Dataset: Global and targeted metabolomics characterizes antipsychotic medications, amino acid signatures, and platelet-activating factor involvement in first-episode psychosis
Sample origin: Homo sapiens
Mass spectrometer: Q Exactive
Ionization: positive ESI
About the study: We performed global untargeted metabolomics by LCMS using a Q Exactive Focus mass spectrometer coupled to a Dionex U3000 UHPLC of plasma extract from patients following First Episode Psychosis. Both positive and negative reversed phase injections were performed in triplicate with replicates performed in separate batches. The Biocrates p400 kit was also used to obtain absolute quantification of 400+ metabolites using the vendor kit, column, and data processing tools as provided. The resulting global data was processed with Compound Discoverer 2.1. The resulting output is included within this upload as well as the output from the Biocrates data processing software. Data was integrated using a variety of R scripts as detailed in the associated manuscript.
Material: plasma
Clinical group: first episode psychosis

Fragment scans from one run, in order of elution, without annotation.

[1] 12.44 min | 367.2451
| 54.909 | 2 |,
| 83.086 | 3 |,
| 91.924 | 16 |,
| 98.984 | 2 |,
| 118.099 | 3 |,
| 153.042 | 3 |,
| 184.074 | 11 |,
| 215.931 | 3 |,
| 264.269 | 3 |,
| 367.245 | 100 |

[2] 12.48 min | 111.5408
| 54.910 | 4 |,
| 57.935 | 100 |,
| 59.930 | 39 |,
| 91.886 | 4 |,
| 91.921 | 4 |,
| 91.926 | 5 |

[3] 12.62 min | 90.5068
| 55.935 | 9 |,
| 56.965 | 64 |,
| 57.935 | 100 |,
| 59.931 | 27 |,
| 86.023 | 3 |,
| 86.942 | 3 |,
| 87.866 | 4 |

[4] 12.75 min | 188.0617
| 55.935 | 71 |,
| 56.965 | 100 |,
| 57.070 | 56 |,
| 59.930 | 32 |,
| 72.937 | 40 |,
| 90.948 | 26 |,
| 91.921 | 10 |,
| 106.905 | 9 |,
| 118.967 | 10 |,
| 164.985 | 38 |

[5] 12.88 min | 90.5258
| 55.935 | 8 |,
| 56.965 | 68 |,
| 57.935 | 100 |,
| 59.931 | 27 |,
| 72.937 | 7 |

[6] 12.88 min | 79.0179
| 53.003 | 100 |,
| 55.018 | 10 |,
| 56.965 | 22 |,
| 57.560 | 4 |,
| 57.935 | 6 |,
| 61.011 | 7 |,
| 63.627 | 5 |,
| 63.998 | 24 |,
| 72.132 | 5 |,
| 79.021 | 20 |

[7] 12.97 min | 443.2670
| 56.965 | 100 |,
| 71.952 | 10 |,
| 149.012 | 4 |,
| 323.224 | 6 |,
| 341.236 | 36 |,
| 342.241 | 6 |,
| 359.247 | 15 |,
| 360.250 | 3 |,
| 397.261 | 4 |,
| 443.268 | 39 |

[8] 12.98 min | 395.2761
| 55.055 | 5 |,
| 57.070 | 5 |,
| 74.006 | 10 |,
| 83.086 | 3 |,
| 184.072 | 3 |,
| 392.193 | 3 |,
| 395.277 | 100 |

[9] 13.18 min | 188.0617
| 53.003 | 11 |,
| 55.935 | 31 |,
| 56.965 | 100 |,
| 57.070 | 72 |,
| 59.931 | 41 |,
| 72.937 | 21 |,
| 73.991 | 13 |,
| 91.923 | 17 |,
| 106.905 | 22 |,
| 164.985 | 28 |

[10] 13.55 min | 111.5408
| 57.935 | 100 |,
| 59.931 | 46 |,
| 74.938 | 5 |,
| 84.060 | 2 |

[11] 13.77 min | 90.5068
| 50.016 | 3 |,
| 53.022 | 3 |,
| 55.935 | 5 |,
| 56.965 | 43 |,
| 57.935 | 100 |,
| 59.931 | 29 |,
| 72.937 | 3 |

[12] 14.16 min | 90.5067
| 54.069 | 2 |,
| 55.935 | 6 |,
| 56.965 | 36 |,
| 57.935 | 100 |,
| 59.931 | 40 |,
| 65.039 | 3 |,
| 72.937 | 3 |

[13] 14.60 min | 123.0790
| 53.039 | 5 |,
| 56.050 | 5 |,
| 56.965 | 100 |,
| 79.017 | 5 |,
| 79.054 | 4 |,
| 80.947 | 3 |,
| 82.052 | 56 |,
| 92.078 | 4 |,
| 93.964 | 3 |,
| 95.049 | 4 |

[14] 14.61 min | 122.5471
| 50.016 | 3 |,
| 53.003 | 3 |,
| 53.039 | 6 |,
| 56.965 | 100 |,
| 81.070 | 4 |,
| 82.053 | 24 |,
| 88.023 | 5 |,
| 95.049 | 3 |

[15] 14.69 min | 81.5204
| 53.003 | 8 |,
| 53.998 | 7 |,
| 54.034 | 100 |,
| 56.965 | 94 |,
| 79.054 | 3 |
